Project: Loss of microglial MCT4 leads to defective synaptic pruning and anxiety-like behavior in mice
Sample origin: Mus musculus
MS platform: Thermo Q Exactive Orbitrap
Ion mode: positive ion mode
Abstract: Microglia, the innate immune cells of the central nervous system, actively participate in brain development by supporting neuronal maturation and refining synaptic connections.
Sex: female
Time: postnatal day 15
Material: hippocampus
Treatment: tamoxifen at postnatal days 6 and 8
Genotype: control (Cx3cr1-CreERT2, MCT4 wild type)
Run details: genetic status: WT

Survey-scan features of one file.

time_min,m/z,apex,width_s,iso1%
1.81,131.534,7.9e5,8,-
1.82,154.990,2.7e7,3,-
1.83,89.507,4.3e6,2,-
1.83,122.547,3.2e6,2,-
1.85,114.073,2.3e6,8,-
1.85,84.058,1.0e6,6,5
1.85,105.042,9.7e5,8,4
1.85,407.756,7.9e5,7,52
1.85,83.060,1.0e8,1,6
1.89,83.060,1.1e8,3,-
1.90,183.078,3.5e6,1,6
1.90,98.984,7.0e5,2,-
1.91,760.586,5.1e6,8,46
1.91,732.555,1.9e6,8,46
1.91,782.570,1.7e6,8,47
1.91,810.601,8.9e5,9,48
1.91,758.570,7.9e5,8,44
1.93,83.060,6.9e7,3,-
1.98,83.060,3.7e7,2,0
2.05,83.060,6.2e6,3,-
2.10,83.060,2.6e6,5,-
2.28,83.060,2.1e6,5,-
2.37,83.060,2.1e6,4,-
2.44,83.060,2.3e6,7,-
2.49,144.982,7.0e5,7,-
2.56,760.586,1.4e6,30,46
2.56,782.570,7.5e5,26,49
2.61,83.060,2.8e6,3,0
2.62,144.982,8.2e5,8,-
2.63,83.060,2.5e6,7,-
2.75,83.060,2.9e6,5,0
2.76,144.982,8.8e5,4,4
2.82,282.279,4.8e6,2,19
2.87,144.982,7.1e5,4,-
2.89,83.060,2.2e6,5,0
2.95,83.060,2.1e6,6,-
2.98,144.982,7.6e5,5,-
3.02,83.060,2.0e6,6,-
3.15,144.982,1.0e6,3,-
3.17,83.060,2.4e6,4,2
3.21,144.982,9.3e5,4,-
3.23,83.060,2.1e6,6,-
3.23,101.071,6.9e5,8,4
3.33,83.060,1.7e6,6,-
3.33,105.042,1.1e6,6,5
3.38,146.981,8.5e5,2,-
3.38,144.982,1.9e6,7,-
3.43,146.981,7.7e5,4,-
3.49,83.060,1.5e6,6,-
3.49,146.981,7.5e5,3,-
3.54,144.982,1.9e6,7,-
3.54,146.981,8.4e5,3,-
3.56,83.060,1.1e6,4,-
3.60,144.982,2.3e6,5,-
3.60,83.060,1.4e6,2,5
3.60,105.042,1.0e6,3,-
3.66,144.982,1.4e6,3,-
3.68,83.060,1.3e6,9,4
3.72,105.042,1.1e6,4,-
3.76,83.061,1.8e6,2,-
3.78,226.952,1.0e7,1,-
3.78,69.045,7.3e6,2,3
3.78,90.977,6.5e6,1,-
3.78,158.964,3.7e6,1,-
3.78,199.004,1.7e6,1,-
3.78,760.586,1.5e6,2,46
3.78,113.071,1.5e6,2,-
3.78,782.569,1.1e6,2,46
3.78,132.003,8.6e5,1,-
3.78,216.923,8.3e5,1,-
3.78,110.520,1.5e7,3,-
3.78,153.139,1.1e7,2,9
3.78,105.042,1.1e7,1,4
3.78,150.128,2.9e6,2,14
3.78,247.167,2.8e6,1,15
3.78,304.894,2.8e6,2,10
3.78,122.097,2.2e6,1,8
3.78,124.087,1.8e6,1,-
3.78,101.071,1.5e6,2,-
3.78,209.946,1.5e6,1,-
3.78,171.993,1.3e6,1,-
3.78,136.112,8.5e5,2,-
3.78,382.837,8.1e5,1,-
3.78,74.060,6.5e5,2,-
3.79,181.988,6.4e6,2,11
3.79,153.994,5.1e6,2,-
3.79,327.918,4.1e6,2,-
3.79,74.097,1.8e6,2,-
3.79,355.876,1.7e6,1,-
3.79,204.020,1.2e6,1,-
3.79,195.020,9.9e5,2,-
3.79,286.892,8.9e5,2,-
3.79,98.014,8.7e5,2,-
3.79,112.967,8.3e5,2,-
3.79,130.035,7.9e5,2,-
3.79,86.097,7.2e5,2,-
3.79,102.034,6.2e7,1,-
3.79,109.522,2.8e7,2,-
3.79,81.521,5.0e6,1,-
3.79,97.991,2.5e6,1,-
